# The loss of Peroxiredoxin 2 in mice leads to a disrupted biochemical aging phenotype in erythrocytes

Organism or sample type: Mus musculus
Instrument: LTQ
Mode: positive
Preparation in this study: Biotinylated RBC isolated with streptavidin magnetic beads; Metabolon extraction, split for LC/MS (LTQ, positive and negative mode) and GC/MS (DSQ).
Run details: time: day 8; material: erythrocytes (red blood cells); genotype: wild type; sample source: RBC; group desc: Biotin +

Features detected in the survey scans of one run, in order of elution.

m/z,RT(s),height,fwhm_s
148.1,8,3.6e4,2
329.8,13,1.3e4,28
394.4,23,1.9e4,8
256.1,32,9.3e3,6
283.1,32,8.9e3,4
234.1,32,4.9e4,4
138.1,32,2.8e4,4
179.0,32,2.7e4,5
235.1,32,1.6e4,5
132.2,32,1.4e4,3
138.9,33,6.1e4,4
166.1,33,5.9e4,4
149.0,33,5.0e4,4
150.2,33,4.8e4,4
134.1,33,1.8e4,4
194.1,33,1.5e4,5
164.9,33,7.3e4,4
120.1,33,2.2e4,4
394.3,33,1.7e4,4
104.3,33,1.5e4,5
233.1,34,1.0e4,4
289.0,35,1.7e4,3
340.9,35,1.4e4,2
305.1,35,1.3e4,2
140.1,35,1.2e4,7
173.1,35,3.5e4,11
298.2,35,2.7e4,6
239.1,35,2.5e4,5
372.9,35,1.7e4,2
356.9,35,1.2e4,2
508.6,35,1.1e4,2
644.7,35,1.1e4,2
424.8,35,9.6e3,2
141.1,36,1.9e4,7
255.1,36,1.8e4,7
379.7,36,1.3e4,4
566.7,36,3.0e4,4
380.8,36,2.1e4,5
417.3,36,3.9e4,5
244.0,36,1.6e4,3
938.5,36,1.4e4,4
584.7,36,1.1e4,3
430.8,37,5.1e4,4
498.7,37,3.7e4,4
290.9,37,3.3e4,3
311.8,37,1.8e4,5
448.9,37,1.5e4,6
888.5,37,1.5e4,2
928.7,37,1.3e4,3
652.6,37,1.1e4,4
922.5,37,9.1e3,2
818.5,37,7.4e4,3
718.6,37,6.5e4,3
650.6,37,5.7e4,3
245.0,37,4.4e4,4
259.9,37,2.1e4,5
894.6,37,1.4e4,2
256.8,37,1.4e4,3
988.4,37,1.3e4,2
978.5,37,1.1e4,2
567.6,37,9.2e3,3
838.6,37,9.2e3,5
358.7,38,6.4e4,3
902.4,38,5.4e4,3
362.8,38,5.1e4,4
870.5,38,3.6e4,4
836.5,38,3.5e4,3
668.6,38,2.9e4,3
970.4,38,2.2e4,3
885.6,38,2.2e4,2
428.7,38,2.2e4,3
877.6,38,2.1e4,4
742.5,38,1.8e4,2
854.6,38,1.8e4,5
589.4,38,1.7e4,3
776.8,38,1.6e4,3
844.4,38,1.5e4,1
807.3,38,1.4e4,3
612.7,38,1.2e4,4
538.5,38,9.9e3,3
962.5,38,9.8e3,2
426.7,38,7.9e4,3
714.4,38,7.3e4,2
716.5,38,7.1e4,2
886.5,38,7.0e4,3
802.5,38,6.0e4,4
260.9,38,6.0e4,3
578.5,38,5.9e4,2
496.6,38,5.9e4,3
700.5,38,5.8e4,3
684.6,38,5.6e4,3
510.7,38,5.3e4,3
276.8,38,4.9e4,3
817.9,38,4.5e4,2
784.5,38,4.4e4,3
155.0,38,4.0e4,7
868.4,38,4.0e4,2
866.4,38,3.9e4,2
918.4,38,3.9e4,2
664.6,38,3.7e4,2
860.6,38,3.6e4,2
732.5,38,3.4e4,3
656.4,38,3.3e4,2
596.5,38,3.1e4,2
730.5,38,3.0e4,3
662.5,38,2.9e4,3
820.5,38,2.9e4,2
986.4,38,2.6e4,2
785.9,38,2.5e4,3
588.6,38,2.5e4,2
816.6,38,2.5e4,3
673.3,38,2.5e4,2
623.3,38,2.4e4,3
842.6,38,2.3e4,2
702.6,38,2.3e4,4
824.7,38,2.2e4,2
692.9,38,2.1e4,2
675.6,38,2.1e4,2
825.6,38,2.1e4,2
936.4,38,2.0e4,2
706.5,38,1.9e4,3
639.5,38,1.8e4,3
809.5,38,1.8e4,2
516.7,38,1.8e4,3
674.2,38,1.8e4,3
859.4,38,1.7e4,3
775.5,38,1.7e4,2
433.2,38,1.7e4,2
555.6,38,1.5e4,3
892.4,38,1.5e4,2
952.5,38,1.4e4,2
910.6,38,1.4e4,2
594.6,38,1.3e4,4
722.7,38,1.3e4,2
893.7,38,1.3e4,2
678.4,38,1.2e4,2
794.3,38,1.1e4,3
927.5,38,1.1e4,2
528.8,38,1.1e4,3
488.8,38,1.1e4,3
749.7,38,1.0e4,3
574.6,38,9.3e3,5
504.4,38,8.9e3,3
582.7,38,7.8e4,4
632.6,38,7.5e4,2
580.5,38,7.2e4,3
648.5,38,6.3e4,3
564.6,38,5.7e4,3
852.5,38,5.6e4,3
768.5,38,5.2e4,2
798.4,38,5.0e4,3
211.1,38,5.0e4,7
800.5,38,4.8e4,2
572.8,38,4.7e4,3
682.0,38,4.2e4,2
606.7,38,4.0e4,2
622.6,38,3.6e4,2
690.5,38,3.6e4,2
657.6,38,3.5e4,2
640.6,38,3.5e4,2
786.6,38,3.4e4,3
512.6,38,3.2e4,2
792.6,38,3.1e4,2
623.8,38,2.9e4,3
360.8,38,2.9e4,3
597.5,38,2.7e4,1
691.5,38,2.7e4,2
758.6,38,2.6e4,3
759.5,38,2.6e4,2
826.6,38,2.5e4,2
904.5,38,2.4e4,3
876.7,38,2.2e4,3
613.9,38,2.2e4,4
442.7,38,2.1e4,2
741.6,38,2.0e4,2
680.7,38,2.0e4,3
954.4,38,1.9e4,3
808.5,38,1.9e4,3
709.8,38,1.8e4,3
791.6,38,1.8e4,2
554.4,38,1.7e4,2
577.9,38,1.7e4,2
804.6,38,1.6e4,3
920.4,38,1.5e4,3
557.5,38,1.5e4,2
526.6,38,1.4e4,3
608.7,38,1.4e4,3
757.6,38,1.4e4,2
520.8,38,1.2e4,3
971.8,38,1.1e4,2
414.9,38,1.1e4,5
556.2,38,1.0e4,3
482.8,38,1.0e4,3
942.7,38,9.9e3,3
686.5,38,9.4e3,2
136.2,39,4.6e4,9
803.2,39,2.9e4,2
507.6,39,2.7e4,2
213.0,39,2.7e4,2
154.0,39,2.4e4,9
